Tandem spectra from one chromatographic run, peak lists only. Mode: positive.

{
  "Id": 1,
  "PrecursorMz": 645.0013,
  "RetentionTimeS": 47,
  "m_z": [645.0084, 363.7503, 437.4202, 369.8063, 335.9259, 506.4307, 641.5166, 558.6945, 602.0256, 243.9422, 608.9113, 433.0220, 626.0790, 350.9532, 558.0242, 331.8413, 484.7976, 601.8053, 603.0381],
  "intensity": [100, 36, 26, 25, 24, 24, 24, 23, 22, 21, 18, 17, 16, 15, 15, 14, 14, 14, 14]
}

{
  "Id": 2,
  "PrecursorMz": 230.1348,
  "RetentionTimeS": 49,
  "m_z": [211.9382, 161.0432, 154.1150, 159.0305, 114.1277, 187.9775, 98.9882, 177.0026, 198.9652, 212.8660, 220.0793, 130.9950],
  "intensity": [100, 86, 74, 72, 67, 67, 65, 60, 58, 51, 47, 44]
}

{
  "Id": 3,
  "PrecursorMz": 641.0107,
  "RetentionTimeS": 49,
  "m_z": [602.0195, 397.4731, 183.9251, 463.6965, 134.9267, 409.8611, 243.9351, 286.9973, 539.0200, 603.0370, 537.0211, 582.0151, 140.0656, 582.0646, 212.9190, 231.0875, 451.9298, 462.6599, 610.9524, 204.9724, 252.9580, 344.9550, 427.1996, 603.9937, 617.8053, 503.8671, 619.4006, 584.9271, 355.0490, 357.9497, 427.0251, 540.0154],
  "intensity": [100, 72, 64, 64, 62, 55, 53, 53, 53, 51, 49, 49, 45, 45, 43, 43, 43, 43, 42, 40, 40, 40, 40, 40, 40, 36, 36, 34, 32, 32, 30, 30]
}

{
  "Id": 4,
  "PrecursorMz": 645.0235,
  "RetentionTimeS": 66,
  "m_z": [437.2542, 599.5347, 358.0102, 211.1104, 643.5233, 350.0114, 350.3042, 488.8905, 589.0768, 566.8668, 572.0857, 297.0934, 342.8918, 541.9575, 469.9178, 535.0281, 641.0178, 274.8471, 485.0375, 290.9363, 309.9525, 517.9960, 569.8970, 584.0612, 629.2469],
  "intensity": [100, 98, 93, 80, 80, 68, 68, 66, 61, 59, 56, 54, 51, 49, 46, 46, 46, 44, 44, 41, 41, 39, 39, 39, 39]
}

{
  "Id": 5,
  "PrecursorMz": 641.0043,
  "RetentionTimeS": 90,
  "m_z": [641.0007, 602.0158, 468.6769, 474.9558, 519.5394, 548.6462, 583.7817, 306.9834, 541.9787, 538.0095, 264.0082, 298.9074, 500.4539, 181.9588, 465.7610, 591.1030, 336.9511, 445.9239, 352.9460, 595.0154, 344.9841, 538.8101, 540.0001, 461.1134, 526.0409],
  "intensity": [100, 80, 47, 46, 43, 41, 37, 36, 35, 33, 32, 31, 30, 28, 28, 28, 26, 26, 25, 25, 23, 23, 22, 20, 20]
}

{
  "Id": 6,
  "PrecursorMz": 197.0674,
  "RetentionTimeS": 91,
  "m_z": [197.0680, 140.0449, 154.0835, 87.0413, 158.9755, 136.0725, 140.9491, 156.9674, 182.0423, 176.0127, 190.9606, 84.9575],
  "intensity": [100, 16, 6, 5, 4, 4, 4, 4, 4, 4, 4, 3]
}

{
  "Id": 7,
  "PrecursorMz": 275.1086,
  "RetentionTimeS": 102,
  "m_z": [275.1080, 259.1152, 187.0016, 162.0625, 199.0744, 115.9626, 183.0738, 234.9519],
  "intensity": [100, 20, 10, 7, 7, 6, 4, 4]
}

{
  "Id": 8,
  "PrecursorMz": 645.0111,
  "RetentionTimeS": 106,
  "m_z": [645.0153, 547.5853, 582.0169, 432.0228, 338.9380, 623.8694, 586.9333, 483.9197, 459.2018, 643.2333, 351.9858, 485.8303, 602.0327, 383.1107],
  "intensity": [100, 44, 36, 32, 30, 28, 21, 20, 19, 19, 18, 18, 18, 17]
}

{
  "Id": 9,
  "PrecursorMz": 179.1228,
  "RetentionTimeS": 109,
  "m_z": [179.1247, 119.0516, 91.0533, 162.0233, 109.1027, 140.9955, 150.9905, 114.9703, 159.9686],
  "intensity": [100, 69, 39, 38, 37, 33, 28, 24, 24]
}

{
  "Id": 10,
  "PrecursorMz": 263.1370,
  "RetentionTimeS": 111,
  "m_z": [261.1297, 263.1338, 204.8889, 115.9703, 223.1147, 249.0971, 217.9444, 207.0518, 165.1057],
  "intensity": [100, 22, 3, 3, 3, 3, 2, 2, 2]
}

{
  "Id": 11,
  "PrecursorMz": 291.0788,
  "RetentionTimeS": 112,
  "m_z": [289.0887, 291.0818, 221.0775, 136.0741, 84.0441, 89.0606, 201.0940, 87.0455, 203.0578, 244.0747, 233.0671, 252.9082, 160.0728, 234.0734, 205.0997, 222.0446, 171.1142, 275.1140, 84.9633, 218.0706, 231.0910, 289.1652, 287.1818, 245.0667, 253.0693, 285.9007],
  "intensity": [100, 72, 17, 12, 10, 10, 10, 8, 8, 7, 7, 7, 7, 7, 7, 7, 6, 6, 6, 6, 6, 6, 6, 5, 5, 5]
}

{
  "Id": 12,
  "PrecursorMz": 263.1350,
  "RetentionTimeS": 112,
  "m_z": [261.1303, 263.1371, 220.0371, 219.0835, 112.0805],
  "intensity": [100, 29, 3, 3, 2]
}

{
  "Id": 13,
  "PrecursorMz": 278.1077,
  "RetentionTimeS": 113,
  "m_z": [276.1140, 234.1122, 275.1170, 260.1265, 178.0802, 233.0658, 265.0999, 214.9234, 202.0804, 239.9104, 261.1150, 168.0755, 262.0038, 217.0393, 252.0826, 178.9537, 149.0713, 258.9315, 259.1133, 263.1441, 233.8785, 261.0446],
  "intensity": [100, 22, 15, 13, 13, 13, 13, 11, 11, 10, 10, 9, 9, 8, 8, 8, 7, 7, 7, 7, 6, 6]
}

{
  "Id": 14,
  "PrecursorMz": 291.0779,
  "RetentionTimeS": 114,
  "m_z": [289.0895, 192.0103, 240.0653, 277.8923, 222.0407, 232.9988, 115.0058, 204.0011, 269.1157, 116.9632, 158.9686, 265.9028, 271.1118, 272.1123, 106.0490, 232.0829, 289.1628, 159.0372, 245.0995, 160.0475, 231.0856, 222.0706, 247.1339, 249.0430, 273.0725, 219.0298, 203.1259, 248.0362, 207.0420],
  "intensity": [100, 15, 12, 12, 11, 11, 11, 11, 11, 10, 10, 10, 10, 10, 9, 9, 9, 8, 8, 8, 8, 8, 7, 7, 7, 7, 6, 6, 5]
}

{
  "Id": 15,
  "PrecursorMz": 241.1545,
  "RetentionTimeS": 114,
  "m_z": [89.0606, 134.0888, 90.0639, 239.1517, 133.0869, 177.1131, 217.0727, 179.1179, 182.9288, 239.1268, 178.1154, 196.1218, 176.0305, 203.0646, 222.1201, 224.9156, 195.0125, 152.0990, 204.1424, 186.9703],
  "intensity": [100, 85, 64, 54, 41, 26, 18, 16, 15, 15, 13, 13, 11, 11, 10, 10, 10, 9, 9, 8]
}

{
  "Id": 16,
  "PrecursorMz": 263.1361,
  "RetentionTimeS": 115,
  "m_z": [261.1302, 263.1374],
  "intensity": [100, 36]
}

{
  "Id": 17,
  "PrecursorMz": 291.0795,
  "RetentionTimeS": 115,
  "m_z": [291.0817, 289.0901, 249.0430, 160.9630, 247.1075, 231.0836, 81.0330, 241.0195, 271.1031, 133.0171, 130.0668, 207.0537, 159.0287, 239.0693, 266.0545, 165.0916, 264.9138, 272.1051, 115.0043, 115.9596, 189.0446, 151.0220, 228.1970, 158.9672, 222.0733, 249.1211, 132.9601, 133.0444, 155.0824],
  "intensity": [100, 80, 22, 15, 15, 12, 11, 10, 10, 9, 9, 9, 9, 8, 8, 8, 7, 7, 7, 7, 7, 6, 6, 6, 6, 5, 5, 5, 5]
}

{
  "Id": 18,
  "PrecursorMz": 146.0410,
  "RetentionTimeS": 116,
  "m_z": [146.0421, 142.0376, 133.0345, 126.0459, 122.0208, 104.0065, 88.9516, 128.9482, 135.0461, 118.9647, 116.9648, 127.0717],
  "intensity": [100, 30, 24, 20, 18, 16, 13, 12, 12, 11, 10, 10]
}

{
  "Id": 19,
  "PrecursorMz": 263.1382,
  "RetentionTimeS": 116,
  "m_z": [261.1301, 263.1365, 149.0400, 161.0315, 243.0155, 235.7462, 173.0747, 226.1053],
  "intensity": [100, 25, 4, 3, 3, 3, 2, 2]
}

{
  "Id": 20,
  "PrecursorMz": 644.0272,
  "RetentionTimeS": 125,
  "m_z": [602.0248, 641.0051, 463.0360, 593.8925, 550.0398, 625.9403, 435.9930, 473.4545, 290.1186, 419.8128, 228.9355, 319.0179, 542.0151, 465.1106, 500.0056, 492.1388, 209.1508, 451.4717, 618.0329, 145.0624, 424.0342, 456.9712, 477.9681, 614.0941, 524.7081],
  "intensity": [100, 36, 24, 23, 21, 20, 20, 20, 19, 19, 18, 18, 18, 16, 16, 15, 14, 14, 14, 13, 13, 13, 13, 12, 12]
}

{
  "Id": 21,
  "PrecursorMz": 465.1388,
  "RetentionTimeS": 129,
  "m_z": [465.1356, 246.0715, 303.0928, 398.7823, 333.9289, 152.0771, 298.7707, 311.1268, 427.1788, 411.4650, 230.0508, 402.0519, 244.1105, 324.2000, 354.9457, 206.0537, 226.8654, 269.1165, 463.1224, 231.0743, 433.0981, 282.9760, 394.1796, 420.2251, 429.1223, 191.0258, 330.9039, 377.0567, 132.9878, 160.1163, 318.1129, 425.8455, 169.0956, 195.0533, 272.9915, 339.2231],
  "intensity": [100, 12, 8, 8, 7, 7, 7, 7, 7, 6, 6, 6, 6, 6, 5, 5, 5, 5, 5, 5, 5, 5, 5, 5, 5, 5, 5, 5, 4, 4, 4, 4, 4, 4, 4, 4]
}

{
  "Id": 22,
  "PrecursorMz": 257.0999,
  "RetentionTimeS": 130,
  "m_z": [257.0996, 176.0368, 239.1475, 246.9760, 215.8770, 178.0833, 244.0605, 133.0299, 161.0602, 240.1011, 192.9593, 196.0957],
  "intensity": [100, 10, 8, 7, 6, 6, 6, 5, 5, 5, 4, 4]
}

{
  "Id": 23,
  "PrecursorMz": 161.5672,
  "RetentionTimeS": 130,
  "m_z": [139.0521, 126.0433, 148.0576, 145.0150, 113.0353, 100.9904, 100.8657, 90.0666, 135.0487, 146.0207, 143.0033, 100.0294, 155.9730, 155.0267, 141.0217, 143.1024],
  "intensity": [100, 64, 57, 28, 24, 18, 10, 9, 8, 8, 8, 7, 7, 6, 4, 4]
}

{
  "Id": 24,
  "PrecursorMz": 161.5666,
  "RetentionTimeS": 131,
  "m_z": [139.0523, 126.0442, 148.0572, 145.0161, 113.0362, 104.0317, 81.1164, 100.0297, 140.0523, 100.9880, 117.0422, 117.0927, 148.1038, 118.9970, 109.0780, 113.0756, 139.1808, 139.9855, 147.8904, 127.0482, 116.9855, 119.0359],
  "intensity": [100, 75, 45, 19, 18, 15, 14, 13, 12, 11, 9, 8, 7, 7, 7, 6, 6, 6, 6, 6, 6, 5]
}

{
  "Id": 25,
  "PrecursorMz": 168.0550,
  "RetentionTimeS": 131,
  "m_z": [168.0561, 139.0518, 84.9600, 148.0615, 146.0416, 125.0253, 147.0371, 126.0435, 85.9657, 114.9745, 160.0605, 112.0191, 100.9888, 122.0784, 144.9614, 126.1322, 86.9648, 125.9851, 130.9683, 132.9540, 132.9780, 74.9765, 127.0436, 155.0430, 95.9711],
  "intensity": [100, 43, 15, 10, 9, 8, 6, 5, 5, 5, 5, 4, 4, 4, 4, 3, 3, 3, 3, 3, 3, 3, 3, 3, 3]
}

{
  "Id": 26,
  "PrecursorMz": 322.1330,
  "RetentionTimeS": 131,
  "m_z": [320.1399, 262.1329, 263.1378, 319.1390, 303.1423, 277.0943, 181.0408, 207.0531, 279.9467],
  "intensity": [100, 8, 6, 4, 4, 4, 3, 2, 2]
}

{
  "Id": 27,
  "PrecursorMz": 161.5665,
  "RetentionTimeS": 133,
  "m_z": [139.0517, 126.0435, 148.0536, 138.0571, 137.0137, 119.0025, 146.0772, 150.0146, 124.9933, 145.0116, 139.9794],
  "intensity": [100, 49, 20, 17, 13, 12, 12, 11, 10, 10, 9]
}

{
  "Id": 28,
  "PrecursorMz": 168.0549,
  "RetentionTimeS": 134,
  "m_z": [168.0545, 126.0426, 139.0508, 84.9589, 114.9702, 148.0564, 145.0148, 102.9730, 123.0937, 126.9937, 163.0287, 151.0330, 143.9690, 162.0085, 101.9417, 155.0452, 95.0237, 104.0274, 143.9953, 143.0345, 93.0318, 152.0309, 117.1509, 125.9882, 132.9800],
  "intensity": [100, 32, 21, 12, 9, 6, 6, 6, 5, 4, 4, 4, 4, 4, 4, 4, 3, 3, 3, 3, 3, 3, 3, 2, 2]
}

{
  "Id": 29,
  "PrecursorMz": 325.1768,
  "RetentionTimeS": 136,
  "m_z": [325.1749, 207.1135, 258.0569, 321.9372, 225.1291, 193.0919, 282.1743, 180.1201, 116.0672, 181.0376, 192.1205, 263.9082, 216.0990, 291.1156, 323.1772, 300.0726],
  "intensity": [100, 33, 9, 9, 8, 8, 7, 7, 6, 6, 6, 6, 5, 5, 5, 4]
}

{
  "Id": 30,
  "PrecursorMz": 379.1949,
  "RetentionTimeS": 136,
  "m_z": [379.1931, 151.0316, 172.0987, 217.0268, 174.7880, 337.1707, 300.0870, 216.1492, 343.1879, 208.0504, 125.9897, 360.1908, 249.1346, 361.1414, 247.0276, 281.0338, 377.1410, 178.0481, 251.0957, 319.2213, 332.1545, 377.1906, 169.0506, 232.1440, 176.9487, 212.9202, 303.1427, 164.8721, 233.0991, 363.3229],
  "intensity": [100, 15, 14, 13, 12, 12, 12, 12, 11, 11, 10, 10, 9, 8, 8, 8, 8, 8, 8, 8, 8, 7, 7, 7, 6, 6, 6, 6, 6, 6]
}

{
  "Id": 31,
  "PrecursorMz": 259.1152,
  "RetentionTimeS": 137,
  "m_z": [259.1130, 149.1357, 192.9782, 207.1289, 198.0918, 157.0972, 235.0432, 117.9952, 181.0856, 240.2267, 188.0924, 235.9669, 164.0248, 194.9768, 218.0162, 229.1373, 224.0634, 237.0346],
  "intensity": [100, 9, 8, 8, 7, 7, 7, 7, 7, 7, 6, 6, 6, 6, 5, 5, 5, 4]
}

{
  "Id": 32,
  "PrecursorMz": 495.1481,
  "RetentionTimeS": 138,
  "m_z": [495.1474, 375.1956, 362.8478, 414.9490, 415.1912, 256.0727, 367.0337, 270.9829, 444.1351, 451.1118, 493.1204, 376.2061, 341.2451, 304.0941, 408.1005, 438.2548, 460.6632, 493.2124, 493.2967, 183.1078, 349.1774, 466.1064, 475.2213, 155.9536, 259.1321, 303.0939, 328.1382, 377.0319, 389.1501, 109.0034, 241.1940, 374.9176, 448.0812, 308.0603, 194.0844, 337.8137],
  "intensity": [100, 14, 7, 7, 6, 6, 5, 5, 5, 5, 5, 4, 4, 4, 4, 4, 4, 4, 4, 4, 4, 4, 4, 4, 4, 3, 3, 3, 3, 3, 3, 3, 3, 3, 3, 3]
}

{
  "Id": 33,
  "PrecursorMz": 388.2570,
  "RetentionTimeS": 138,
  "m_z": [297.1619, 133.9719, 369.1761, 89.0626, 340.1658, 229.9281, 365.9045, 313.1127, 361.1357, 326.0733, 238.9496, 289.0955, 314.1950, 328.8188, 294.1396, 328.0499, 349.0439, 147.0782, 228.1971, 134.0727, 219.8787, 287.0887, 211.0947, 198.0995, 244.0826, 265.9870, 329.1098, 372.1903],
  "intensity": [100, 47, 46, 39, 35, 34, 34, 33, 33, 32, 30, 28, 28, 28, 27, 26, 26, 23, 23, 22, 21, 20, 19, 17, 17, 17, 17, 17]
}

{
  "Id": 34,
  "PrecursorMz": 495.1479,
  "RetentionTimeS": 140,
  "m_z": [495.1483, 375.2009, 493.1148, 376.1997, 492.2095, 154.0578, 269.1025, 396.2317, 299.0279, 215.0701, 109.1047, 493.1924, 169.9850, 358.7227, 415.1823, 230.9843, 441.8055, 81.0725, 316.0072, 333.0670, 439.0890, 239.0715, 293.1159, 492.1269, 221.0774, 327.1516, 359.0969, 425.6581, 451.1255, 142.9413, 179.1030, 287.1472, 376.1180, 283.1173, 304.1020, 320.0146],
  "intensity": [100, 7, 4, 3, 3, 2, 2, 2, 2, 2, 2, 2, 2, 2, 2, 2, 2, 2, 2, 2, 2, 2, 2, 2, 2, 2, 2, 2, 2, 2, 2, 1, 1, 1, 1, 1]
}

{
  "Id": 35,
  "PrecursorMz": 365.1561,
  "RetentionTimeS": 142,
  "m_z": [363.1626, 365.1570, 305.1567],
  "intensity": [100, 75, 6]
}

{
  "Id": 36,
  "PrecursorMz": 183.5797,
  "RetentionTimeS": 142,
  "m_z": [161.0648, 139.0525, 148.0571, 145.0159, 163.0297, 97.9677, 126.0444, 159.9713, 100.9913, 181.0365, 152.0591, 137.0094, 143.0055, 164.0299, 141.9552, 110.0694, 170.0200, 117.9778, 118.9468],
  "intensity": [100, 50, 26, 24, 15, 8, 8, 7, 6, 6, 5, 4, 4, 4, 4, 3, 3, 3, 3]
}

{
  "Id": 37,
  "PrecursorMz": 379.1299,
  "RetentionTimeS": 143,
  "m_z": [379.1311, 377.1436, 277.0963, 207.0519, 321.1248, 189.0458, 319.1380, 291.1064, 251.0794, 233.0692, 356.9917, 249.0410, 159.0332, 231.0462, 234.0705, 203.0615, 221.0682, 367.0226, 145.0181, 203.0156, 265.0970, 247.0884, 278.1088, 163.0295, 272.7819, 205.0123, 150.0609, 275.0934, 357.2062, 175.0740, 297.1398, 360.1701, 190.0459, 208.0986, 274.1024, 319.9019],
  "intensity": [100, 26, 9, 8, 7, 7, 4, 4, 4, 4, 3, 3, 3, 2, 2, 2, 2, 2, 2, 2, 2, 2, 2, 2, 2, 2, 1, 1, 1, 1, 1, 1, 1, 1, 1, 1]
}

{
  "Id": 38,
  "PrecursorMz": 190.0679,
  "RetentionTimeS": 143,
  "m_z": [190.0679, 161.0659, 139.0529, 126.0434, 116.9655, 133.0190, 148.0560, 178.0383, 145.0231, 163.0229, 166.9796, 162.0644, 158.9787, 154.0446, 168.0434, 147.0629, 159.0253, 160.9893],
  "intensity": [100, 31, 15, 10, 5, 4, 3, 3, 3, 3, 2, 2, 2, 2, 2, 2, 1, 1]
}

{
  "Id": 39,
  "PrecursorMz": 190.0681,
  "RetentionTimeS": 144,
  "m_z": [190.0675, 161.0643, 139.0512, 126.0438, 148.0608, 145.0181, 162.0732, 115.9682, 137.0395, 136.9479, 155.0489, 84.9582, 146.0391, 168.0499, 181.0455, 146.9114, 182.0288, 99.0827, 160.9196, 175.0304, 149.0230, 155.0672],
  "intensity": [100, 29, 16, 8, 7, 5, 3, 3, 3, 3, 3, 3, 3, 3, 3, 2, 2, 2, 2, 2, 2, 2]
}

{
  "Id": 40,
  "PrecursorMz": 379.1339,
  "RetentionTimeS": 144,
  "m_z": [377.1419, 379.1346, 319.1400, 321.1240, 221.0721, 277.0930, 320.1367, 177.0416, 251.0820, 259.0999, 277.0553],
  "intensity": [100, 66, 25, 9, 7, 7, 4, 3, 2, 2, 2]
}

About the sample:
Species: Homo sapiens
Mass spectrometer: maXis
Study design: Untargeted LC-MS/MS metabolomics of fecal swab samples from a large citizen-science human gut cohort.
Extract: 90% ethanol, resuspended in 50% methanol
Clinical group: unhealthy (not otherwise specified)
Material: feces
Project: AmericanGut3K dataset
MassIVE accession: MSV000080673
